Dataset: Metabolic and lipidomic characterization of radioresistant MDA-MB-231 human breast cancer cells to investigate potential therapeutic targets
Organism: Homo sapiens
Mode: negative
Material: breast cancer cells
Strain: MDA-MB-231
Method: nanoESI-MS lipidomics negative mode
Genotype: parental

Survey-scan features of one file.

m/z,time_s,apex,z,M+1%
630.3,18,3.2e3,-,-
623.1,18,2.5e3,-,-
862.6,19,3.1e3,-,-
618.3,19,3.0e3,-,-
782.9,19,2.5e3,-,-
818.5,19,5.7e3,1,75
538.4,19,5.7e3,-,-
832.2,19,3.3e3,-,-
812.4,19,2.9e3,-,-
1054.3,19,2.4e3,1,60
761.3,19,6.0e3,-,-
718.6,19,5.5e3,-,-
589.8,19,3.6e3,-,-
550.1,19,3.5e3,-,-
830.5,19,3.1e3,-,-
569.2,19,2.9e3,-,-
599.2,19,2.6e3,-,-
775.6,19,3.5e3,-,-
589.9,19,3.3e3,-,-
578.8,19,3.2e3,-,-
597.6,19,3.1e3,-,-
838.6,19,3.0e3,-,-
1041.5,19,2.8e3,-,-
791.1,19,2.7e3,-,-
583.2,19,5.7e3,-,-
559.8,19,4.6e3,-,-
560.6,19,4.5e3,-,-
510.7,19,3.8e3,-,-
774.7,19,2.9e3,-,-
642.0,19,2.4e3,-,-
610.0,19,6.0e3,-,-
557.2,19,4.1e3,-,-
540.2,19,4.0e3,-,-
844.5,19,3.1e3,-,-
834.3,19,3.1e3,-,-
549.3,19,3.1e3,-,-
1035.2,19,2.5e3,-,-
1011.6,19,2.4e3,-,-
793.4,19,2.4e3,-,-
832.8,19,2.4e3,-,-
